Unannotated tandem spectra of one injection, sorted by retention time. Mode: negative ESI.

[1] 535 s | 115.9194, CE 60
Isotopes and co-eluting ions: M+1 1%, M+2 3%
99.9243:999 100.9244:39 115.9193:87

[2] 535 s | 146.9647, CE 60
58.9576:22 61.9869:999 87.9239:42

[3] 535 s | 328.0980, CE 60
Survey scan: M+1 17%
52.9573:50 61.9865:64 99.9243:999 177.9302:61

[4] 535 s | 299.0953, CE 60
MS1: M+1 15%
51.9231:32 61.9598:34 99.9243:999 100.9245:58 100.9320:72 115.9194:84 116.9271:923 117.9273:47 141.1471:39 180.0787:41

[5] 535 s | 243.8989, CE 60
61.9869:999

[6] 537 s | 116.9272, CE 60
99.9244:999 100.9245:125 116.9271:126

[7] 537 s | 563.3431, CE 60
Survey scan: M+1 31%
59.1833:904 62.5294:814 66.6247:859 111.8697:999 172.3072:898 373.1281:969

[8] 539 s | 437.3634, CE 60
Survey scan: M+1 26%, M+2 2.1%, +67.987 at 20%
73.0280:999 75.0445:100 95.9327:108 139.1512:103 255.0183:99 339.9759:116

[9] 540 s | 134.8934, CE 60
99.9243:999 100.9243:99 134.8933:412

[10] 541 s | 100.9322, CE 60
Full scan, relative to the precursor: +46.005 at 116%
93.1177:109 100.9320:999

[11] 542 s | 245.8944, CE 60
59.0711:30 61.9869:999 116.1243:26 136.0570:27 152.1288:35 243.1472:31

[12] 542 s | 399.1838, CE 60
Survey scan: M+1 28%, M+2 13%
99.9242:999 100.9242:66 100.9323:51 115.9192:318 116.9270:899 142.9926:55 161.0033:51

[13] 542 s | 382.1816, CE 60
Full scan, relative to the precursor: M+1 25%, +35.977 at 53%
73.9200:90 99.9242:999 221.2711:94 320.0632:122

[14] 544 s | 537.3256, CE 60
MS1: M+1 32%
56.9747:54 63.0318:65 79.9557:669 80.9636:121 95.9507:999 96.9585:608 99.9240:91 160.8416:81 162.8376:392 537.3242:106

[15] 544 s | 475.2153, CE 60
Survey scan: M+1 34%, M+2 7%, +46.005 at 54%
61.9866:21 78.9575:119 99.9243:861 100.9244:27 100.9322:34 115.9193:135 116.9272:999 117.9279:38 440.9637:24

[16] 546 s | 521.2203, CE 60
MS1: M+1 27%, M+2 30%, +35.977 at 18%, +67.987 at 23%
61.9868:107 79.9559:999 95.9507:114 96.9586:103 375.2916:124 391.2820:88 421.8463:76

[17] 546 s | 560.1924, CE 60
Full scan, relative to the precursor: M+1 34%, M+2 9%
61.9868:144 67.0410:38 99.9243:879 100.9319:48 115.9191:160 116.9270:999 167.1209:38 306.8806:37

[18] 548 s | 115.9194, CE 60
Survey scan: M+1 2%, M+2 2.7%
99.9243:999 100.9244:39 115.9193:121

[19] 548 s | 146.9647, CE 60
61.9869:999

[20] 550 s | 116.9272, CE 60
99.9243:999 100.9244:138 116.9271:137

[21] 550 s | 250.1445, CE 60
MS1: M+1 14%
66.8954:448 89.9976:557 175.8157:592 234.1122:999

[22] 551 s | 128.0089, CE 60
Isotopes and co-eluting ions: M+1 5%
58.8441:891 62.9073:717 85.6238:753 108.7850:896 116.2112:979 121.4694:999

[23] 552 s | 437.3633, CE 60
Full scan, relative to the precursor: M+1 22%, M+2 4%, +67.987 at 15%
67.9034:162 73.0278:999 76.8726:183 372.6642:210 408.9707:186

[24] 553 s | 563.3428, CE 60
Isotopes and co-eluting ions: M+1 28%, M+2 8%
51.9494:785 135.9681:851 145.9853:844 195.7868:999 253.0228:942

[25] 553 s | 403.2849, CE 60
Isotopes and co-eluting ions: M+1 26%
50.8756:226 56.4804:193 78.7107:218 92.3442:999 124.9895:230 126.0213:243 274.9384:272

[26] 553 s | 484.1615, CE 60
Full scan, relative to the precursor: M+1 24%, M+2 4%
61.9868:208 72.9670:43 99.9243:773 110.8408:41 110.8497:42 115.9193:243 116.9272:999 226.0421:48 289.1680:48 312.9112:49

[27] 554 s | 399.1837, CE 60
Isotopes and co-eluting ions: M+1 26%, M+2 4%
99.9243:999 100.9245:55 100.9321:85 115.9193:208 116.9271:970 117.9272:68

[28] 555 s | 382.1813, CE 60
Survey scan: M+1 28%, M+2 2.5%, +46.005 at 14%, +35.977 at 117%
99.9243:999 100.9246:44 116.9271:48 307.0179:27 379.8323:27

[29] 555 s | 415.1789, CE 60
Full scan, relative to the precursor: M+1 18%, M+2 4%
61.9868:91 97.9298:79 99.9242:999 100.9322:85 115.9192:669 116.9273:67 243.8904:44 402.2456:48

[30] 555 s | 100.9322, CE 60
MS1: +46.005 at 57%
99.9244:999 100.9245:91 100.9322:66 100.9596:25

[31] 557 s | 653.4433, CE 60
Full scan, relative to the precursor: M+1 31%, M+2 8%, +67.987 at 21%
67.9888:711 120.9439:789 129.9034:739 520.9828:999

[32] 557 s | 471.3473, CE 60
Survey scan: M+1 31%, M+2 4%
99.9240:673 152.0746:472 166.9322:465 293.0626:485 308.7237:426 405.2472:487 471.3464:999

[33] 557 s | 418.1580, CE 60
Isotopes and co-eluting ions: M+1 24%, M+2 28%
61.9869:45 76.1100:22 99.9243:999 100.9244:59 115.9191:34 118.8983:519 119.8989:29 134.8933:46 389.6668:23

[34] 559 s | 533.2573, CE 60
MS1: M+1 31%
61.9867:149 65.0640:79 79.9558:999 83.0486:211 95.9507:400 96.9586:524 99.9244:173 145.9799:80 198.7883:95 248.1535:79 343.8105:129 386.7385:104 520.9296:119

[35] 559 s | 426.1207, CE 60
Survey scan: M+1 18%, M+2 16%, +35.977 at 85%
59.0507:166 71.4204:180 71.6857:201 77.6783:206 79.2644:178 81.0758:196 85.4147:174 92.3423:999 100.2875:195 127.8691:321 389.4831:250

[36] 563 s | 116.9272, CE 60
99.9243:999 100.9245:130 116.9271:122

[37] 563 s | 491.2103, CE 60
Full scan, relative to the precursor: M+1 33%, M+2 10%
99.9244:999 115.9193:80 116.9271:694 167.8831:65 188.1299:70 253.9970:66 335.7675:70 463.3779:69

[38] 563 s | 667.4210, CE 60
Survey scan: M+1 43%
107.1370:696 153.0905:942 169.1154:999 371.9734:844 548.8058:931 580.0547:911

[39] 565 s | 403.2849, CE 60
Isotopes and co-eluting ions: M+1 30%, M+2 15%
61.0798:730 88.0511:894 176.8701:823 243.9154:865 263.9435:999 360.7900:939

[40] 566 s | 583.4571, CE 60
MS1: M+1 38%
56.8953:401 58.9106:417 61.9867:999 127.8690:442 135.1689:454 154.9911:460 205.8383:450 377.1924:476 499.0027:510

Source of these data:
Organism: Rattus norvegicus
Instrument: Thermo Q Exactive Orbitrap
Preparation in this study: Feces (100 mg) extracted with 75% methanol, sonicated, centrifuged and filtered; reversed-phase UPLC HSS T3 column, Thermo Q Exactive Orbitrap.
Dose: 0.315 g/kg body weight
Treatment: Rhododendron molle extract
Health: CCl4-induced liver fibrosis
Time: 2 weeks
Material: feces
Data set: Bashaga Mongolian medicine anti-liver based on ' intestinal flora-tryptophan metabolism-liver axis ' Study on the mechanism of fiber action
